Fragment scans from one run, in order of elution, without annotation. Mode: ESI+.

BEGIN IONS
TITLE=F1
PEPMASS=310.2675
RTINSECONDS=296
110.9741 22
143.9222 16
199.0051 15
233.2250 30
243.9377 25
293.2050 27
307.9304 12
310.2717 100
END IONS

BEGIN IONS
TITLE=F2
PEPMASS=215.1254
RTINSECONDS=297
78.0914 6
105.0560 100
113.9648 24
135.0522 31
161.1311 40
164.0597 16
177.1223 25
187.0963 22
195.1411 58
196.1070 51
199.1033 49
211.2089 34
213.1658 30
END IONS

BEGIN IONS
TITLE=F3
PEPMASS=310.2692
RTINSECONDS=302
93.0928 13
135.0014 11
189.0944 13
212.9276 3
265.2589 12
266.1368 12
271.1681 12
278.7971 7
281.2550 8
290.2781 9
310.2726 100
END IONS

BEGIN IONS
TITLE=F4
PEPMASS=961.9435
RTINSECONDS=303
217.9315 26
304.9030 32
315.2023 28
318.1383 37
332.1190 28
650.5423 26
718.1379 29
742.8434 46
757.8027 30
780.9048 33
849.9468 29
859.9152 37
880.5874 35
894.0212 27
911.1578 37
914.3626 35
951.7982 31
959.9692 100
END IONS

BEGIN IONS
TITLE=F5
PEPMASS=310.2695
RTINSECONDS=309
149.9776 15
191.1031 14
215.9791 18
237.1164 17
240.1139 20
251.1995 11
308.2169 13
310.2688 100
END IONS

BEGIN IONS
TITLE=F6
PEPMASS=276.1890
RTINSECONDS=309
150.9444 7
209.9468 50
215.9323 34
258.9232 47
262.3225 54
264.1049 32
274.2810 50
276.1902 100
END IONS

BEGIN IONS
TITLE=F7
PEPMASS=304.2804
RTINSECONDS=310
96.8966 28
152.8232 11
153.0890 72
178.9652 56
185.0547 69
242.1505 100
246.9309 91
256.9509 83
263.8914 44
285.1669 56
END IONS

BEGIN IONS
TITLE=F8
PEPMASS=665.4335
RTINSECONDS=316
98.0352 7
270.9898 46
300.8538 39
301.2163 64
301.2820 61
315.8137 54
342.6947 57
347.1339 42
392.8640 52
415.8701 45
424.9045 40
459.4329 9
510.9656 57
522.0563 58
556.8270 34
575.2601 100
587.3619 54
607.0300 63
END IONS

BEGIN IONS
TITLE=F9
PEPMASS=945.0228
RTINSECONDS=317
86.8971 83
135.0060 77
254.8941 83
263.1289 81
376.9225 98
536.0735 58
649.0911 85
657.3008 100
738.8616 90
834.4501 75
857.1624 69
872.4734 69
874.7794 62
878.7454 92
887.7834 92
897.8157 96
924.6582 75
942.2800 60
END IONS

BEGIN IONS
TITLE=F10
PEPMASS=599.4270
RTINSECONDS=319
116.9782 48
161.0932 57
175.1311 62
176.1436 85
233.1749 71
251.0040 40
277.1347 79
330.0946 33
330.3586 29
349.2580 78
400.9490 64
424.9089 38
425.1428 57
459.0835 67
459.9197 55
481.2158 50
538.5419 100
END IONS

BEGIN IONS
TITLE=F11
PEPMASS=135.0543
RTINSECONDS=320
97.9889 23
98.9942 24
106.0730 34
115.9622 31
135.0517 100
END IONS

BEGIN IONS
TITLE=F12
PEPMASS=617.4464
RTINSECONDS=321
208.9041 67
216.9277 30
264.9075 53
273.1730 51
329.0900 26
352.9165 100
355.9403 39
421.0406 33
467.1825 47
471.0967 54
487.3033 49
512.1541 42
532.1317 56
534.8530 35
539.1052 63
547.1107 46
577.5395 82
617.4548 68
END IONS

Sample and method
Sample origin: Homo sapiens
Acquired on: maXis
Preparation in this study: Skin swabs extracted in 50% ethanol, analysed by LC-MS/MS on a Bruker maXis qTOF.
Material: facial skin swab
Time: day 1
Title: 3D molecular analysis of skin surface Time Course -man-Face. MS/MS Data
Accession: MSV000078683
